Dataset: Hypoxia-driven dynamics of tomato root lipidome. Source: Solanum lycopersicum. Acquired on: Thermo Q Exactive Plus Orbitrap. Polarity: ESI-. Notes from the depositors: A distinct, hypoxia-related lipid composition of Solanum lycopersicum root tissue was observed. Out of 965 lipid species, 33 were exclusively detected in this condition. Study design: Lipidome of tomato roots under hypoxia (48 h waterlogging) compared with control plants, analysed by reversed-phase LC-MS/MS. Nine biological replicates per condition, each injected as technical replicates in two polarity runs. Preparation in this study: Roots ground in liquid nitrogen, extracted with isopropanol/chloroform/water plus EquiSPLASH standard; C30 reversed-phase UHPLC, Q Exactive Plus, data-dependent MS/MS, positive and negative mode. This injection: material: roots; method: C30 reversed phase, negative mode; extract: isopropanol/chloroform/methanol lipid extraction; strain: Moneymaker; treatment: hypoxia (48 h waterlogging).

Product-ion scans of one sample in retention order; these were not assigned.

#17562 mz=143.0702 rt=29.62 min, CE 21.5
- 59.089 , 46
- 61.987 , 38
- 94.085 , 43
- 113.925 , 100
- 143.070 , 70

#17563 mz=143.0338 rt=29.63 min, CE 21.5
- 61.987 , 18
- 64.885 , 11
- 70.034 , 24
- 70.038 , 100
- 99.044 , 19
- 143.035 , 15

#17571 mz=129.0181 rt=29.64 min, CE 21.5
- 61.987 , 18
- 85.028 , 100
- 101.023 , 44
- 129.018 , 64

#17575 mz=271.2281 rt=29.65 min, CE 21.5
- 68.994 , 5
- 112.984 , 98
- 225.221 , 3
- 271.228 , 100

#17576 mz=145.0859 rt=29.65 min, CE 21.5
- 79.971 , 3
- 83.049 , 31
- 99.080 , 17
- 99.924 , 5
- 100.932 , 42
- 101.059 , 34
- 101.932 , 5
- 115.919 , 100
- 116.920 , 17
- 116.927 , 5
- 145.086 , 31

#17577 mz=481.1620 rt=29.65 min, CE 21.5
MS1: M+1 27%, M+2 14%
- 59.012 , 9
- 71.924 , 4
- 144.823 , 3
- 276.071 , 5
- 294.793 , 4
- 341.140 , 4
- 347.177 , 100
- 409.313 , 9

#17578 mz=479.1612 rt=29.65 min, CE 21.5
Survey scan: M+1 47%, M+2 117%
- 70.970 , 5
- 71.053 , 9
- 71.057 , 15
- 80.932 , 5
- 134.161 , 5
- 200.242 , 6
- 221.794 , 6
- 226.285 , 6
- 275.819 , 5
- 312.141 , 5
- 333.058 , 5
- 345.176 , 100
- 398.940 , 6

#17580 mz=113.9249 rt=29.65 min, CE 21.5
- 59.049 , 6
- 68.994 , 100
- 69.998 , 92
- 97.930 , 3
- 113.925 , 21

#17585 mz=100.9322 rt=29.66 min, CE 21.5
- 57.033 , 4
- 72.932 , 2
- 75.901 , 2
- 80.994 , 2
- 100.932 , 100

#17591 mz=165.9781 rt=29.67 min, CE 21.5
- 69.990 , 17
- 69.994 , 4
- 71.924 , 2
- 122.032 , 2
- 122.059 , 2
- 160.921 , 2
- 165.978 , 100

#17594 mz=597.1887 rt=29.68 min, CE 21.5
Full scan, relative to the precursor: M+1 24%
- 70.953 , 4
- 76.008 , 5
- 100.932 , 25
- 112.984 , 16
- 115.919 , 43
- 149.019 , 4
- 158.974 , 100
- 173.976 , 4
- 397.855 , 5
- 505.498 , 6
- 550.476 , 5

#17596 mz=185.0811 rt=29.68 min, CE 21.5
- 59.012 , 6
- 70.051 , 57
- 92.874 , 5
- 97.064 , 7
- 123.080 , 11
- 125.096 , 35
- 138.889 , 8
- 140.899 , 72
- 141.091 , 90
- 156.894 , 100
- 159.933 , 6
- 185.081 , 82

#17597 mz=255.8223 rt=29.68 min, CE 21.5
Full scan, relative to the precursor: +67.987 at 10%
- 83.010 , 3
- 112.984 , 26
- 152.908 , 4
- 161.888 , 46
- 183.104 , 3
- 219.845 , 100
- 255.821 , 14

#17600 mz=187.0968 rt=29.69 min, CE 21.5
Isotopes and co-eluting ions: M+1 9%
- 59.012 , 3
- 99.924 , 3
- 115.920 , 2
- 125.059 , 2
- 125.096 , 49
- 126.099 , 3
- 142.897 , 6
- 143.071 , 2
- 143.898 , 9
- 158.892 , 11
- 159.893 , 12
- 169.086 , 2
- 187.097 , 100

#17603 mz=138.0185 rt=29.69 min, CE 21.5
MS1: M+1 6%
- 94.028 , 2
- 96.959 , 2
- 108.020 , 10
- 111.007 , 4
- 138.018 , 100

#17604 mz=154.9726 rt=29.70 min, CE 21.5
- 58.990 , 12
- 60.986 , 26
- 68.994 , 18
- 112.984 , 100

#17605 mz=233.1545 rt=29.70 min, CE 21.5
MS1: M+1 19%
- 67.026 , 1
- 68.994 , 1
- 83.049 , 3
- 97.065 , 2
- 112.984 , 11
- 116.066 , 1
- 137.003 , 3
- 138.999 , 31
- 144.951 , 1
- 145.923 , 1
- 157.885 , 2
- 158.884 , 1
- 158.930 , 2
- 159.065 , 2
- 159.893 , 3
- 176.942 , 1
- 188.942 , 5
- 189.944 , 1
- 194.007 , 1
- 200.866 , 3
- 200.940 , 7
- 201.865 , 2
- 201.940 , 7
- 233.152 , 100

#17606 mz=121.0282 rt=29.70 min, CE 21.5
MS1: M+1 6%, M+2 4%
- 60.776 , 2
- 70.443 , 7
- 70.447 , 7
- 71.602 , 2
- 90.558 , 2
- 94.028 , 4
- 121.028 , 100

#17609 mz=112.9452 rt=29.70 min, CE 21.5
- 68.994 , 100

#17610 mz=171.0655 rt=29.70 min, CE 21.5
- 53.946 , 4
- 59.988 , 4
- 68.994 , 10
- 74.960 , 36
- 76.956 , 46
- 99.080 , 5
- 107.043 , 5
- 111.081 , 6
- 112.984 , 100
- 127.075 , 72
- 127.112 , 10
- 171.066 , 45

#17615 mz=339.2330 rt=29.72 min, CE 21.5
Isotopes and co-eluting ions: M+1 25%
- 163.111 , 4
- 339.233 , 100

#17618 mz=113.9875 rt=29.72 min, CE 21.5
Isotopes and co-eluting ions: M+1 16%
- 57.033 , 4
- 59.049 , 6
- 68.994 , 100
- 69.998 , 89
- 97.930 , 3
- 113.988 , 14

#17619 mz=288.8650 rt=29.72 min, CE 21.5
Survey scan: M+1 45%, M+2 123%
- 162.887 , 12
- 256.875 , 100
- 288.865 , 3

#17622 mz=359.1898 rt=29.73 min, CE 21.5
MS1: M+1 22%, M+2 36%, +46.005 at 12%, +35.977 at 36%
- 112.984 , 53
- 223.828 , 25
- 233.165 , 100
- 241.180 , 21
- 295.181 , 35

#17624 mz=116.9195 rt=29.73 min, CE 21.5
- 73.028 , 37
- 99.924 , 100
- 100.924 , 8

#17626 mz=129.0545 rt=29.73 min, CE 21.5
- 61.987 , 46
- 85.028 , 100
- 101.023 , 42

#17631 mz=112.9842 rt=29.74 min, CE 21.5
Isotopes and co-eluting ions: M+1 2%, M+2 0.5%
- 68.994 , 100
- 112.984 , 10

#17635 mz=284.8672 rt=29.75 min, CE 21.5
- 112.984 , 6
- 158.890 , 9
- 252.877 , 100

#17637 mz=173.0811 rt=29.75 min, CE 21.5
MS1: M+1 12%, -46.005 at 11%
- 59.012 , 5
- 76.957 , 3
- 78.953 , 5
- 111.080 , 53
- 112.084 , 2
- 112.984 , 11
- 116.926 , 2
- 127.111 , 4
- 128.879 , 2
- 129.054 , 3
- 129.091 , 5
- 129.878 , 11
- 173.081 , 100

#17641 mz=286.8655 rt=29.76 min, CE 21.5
- 112.984 , 11
- 160.888 , 12
- 254.875 , 100
- 254.902 , 5

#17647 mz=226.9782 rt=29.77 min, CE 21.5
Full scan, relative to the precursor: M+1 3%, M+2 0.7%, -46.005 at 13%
- 68.994 , 7
- 112.984 , 100

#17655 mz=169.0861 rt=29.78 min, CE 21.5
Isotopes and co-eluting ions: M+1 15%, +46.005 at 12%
- 71.049 , 12
- 83.048 , 3
- 97.064 , 10
- 123.080 , 6
- 125.060 , 9
- 125.096 , 100
- 126.100 , 3
- 134.864 , 7
- 134.894 , 5
- 169.086 , 51

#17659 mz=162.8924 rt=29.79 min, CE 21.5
- 94.989 , 2
- 118.992 , 4
- 119.012 , 2
- 119.049 , 9
- 162.893 , 100

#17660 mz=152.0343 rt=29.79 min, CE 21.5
- 78.957 , 6
- 108.044 , 8
- 109.065 , 3
- 122.036 , 7
- 152.034 , 100

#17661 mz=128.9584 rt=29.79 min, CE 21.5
- 61.987 , 19
- 85.028 , 100
- 101.023 , 18
- 122.063 , 16

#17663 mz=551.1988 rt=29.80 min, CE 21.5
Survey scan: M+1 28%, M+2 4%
- 68.994 , 11
- 112.984 , 100

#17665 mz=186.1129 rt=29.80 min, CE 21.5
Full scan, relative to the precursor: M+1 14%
- 112.984 , 2
- 125.096 , 67
- 142.897 , 8
- 158.892 , 11
- 169.086 , 3
- 186.113 , 100

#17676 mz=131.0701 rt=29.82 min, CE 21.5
- 70.948 , 55
- 70.952 , 26
- 75.070 , 12
- 81.101 , 12
- 83.994 , 13
- 85.064 , 45
- 86.868 , 14
- 87.044 , 100
- 113.023 , 20
- 113.925 , 32
- 131.070 , 80

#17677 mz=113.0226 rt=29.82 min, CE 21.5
- 68.994 , 100

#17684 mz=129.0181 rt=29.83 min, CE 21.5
- 85.028 , 100
- 101.023 , 49
- 102.141 , 22
- 129.018 , 78

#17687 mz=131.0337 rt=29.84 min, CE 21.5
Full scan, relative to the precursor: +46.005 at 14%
- 53.905 , 10
- 85.064 , 31
- 87.044 , 100
- 113.925 , 31
- 131.034 , 58

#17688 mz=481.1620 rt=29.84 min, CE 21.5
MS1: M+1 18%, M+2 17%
- 59.012 , 12
- 69.951 , 22
- 69.955 , 22
- 123.042 , 4
- 244.939 , 5
- 290.315 , 5
- 347.177 , 100
- 409.309 , 10

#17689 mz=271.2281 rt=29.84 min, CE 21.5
- 59.012 , 3
- 68.994 , 4
- 112.984 , 87
- 177.844 , 4
- 271.228 , 100

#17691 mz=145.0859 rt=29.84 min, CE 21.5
- 59.012 , 3
- 83.049 , 38
- 99.044 , 4
- 99.080 , 17
- 100.932 , 41
- 101.059 , 32
- 102.063 , 3
- 115.919 , 100
- 116.919 , 11
- 116.927 , 5
- 127.039 , 3
- 128.162 , 3
- 145.086 , 27

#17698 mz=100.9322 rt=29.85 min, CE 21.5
- 57.033 , 3
- 100.932 , 100

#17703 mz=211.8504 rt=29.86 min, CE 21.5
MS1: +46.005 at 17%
- 179.858 , 100
- 180.858 , 42
- 211.849 , 15

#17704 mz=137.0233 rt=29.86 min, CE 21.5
- 70.957 , 44
- 84.002 , 6
- 93.033 , 100
- 108.020 , 20
- 137.023 , 94

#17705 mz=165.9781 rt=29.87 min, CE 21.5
- 66.972 , 2
- 69.992 , 18
- 122.023 , 2
- 122.031 , 2
- 122.060 , 2
- 152.149 , 2
- 165.978 , 100

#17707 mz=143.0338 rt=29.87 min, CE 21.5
- 61.987 , 47
- 78.959 , 38
- 90.095 , 49
- 99.044 , 55
- 113.925 , 100

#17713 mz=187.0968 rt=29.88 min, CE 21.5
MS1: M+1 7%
- 59.012 , 2
- 99.924 , 2
- 115.919 , 1
- 125.060 , 1
- 125.096 , 47
- 126.099 , 3
- 142.897 , 6
- 143.070 , 2
- 143.106 , 2
- 143.898 , 6
- 158.892 , 10
- 159.893 , 9
- 187.097 , 100

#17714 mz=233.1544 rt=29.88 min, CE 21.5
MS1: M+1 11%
- 83.049 , 2
- 97.065 , 2
- 112.984 , 11
- 137.003 , 3
- 138.999 , 31
- 144.951 , 1
- 158.893 , 2
- 159.065 , 3
- 159.893 , 2
- 176.942 , 1
- 188.942 , 6
- 200.866 , 4
- 200.940 , 7
- 201.864 , 3
- 201.940 , 7
- 215.154 , 1
- 233.155 , 100
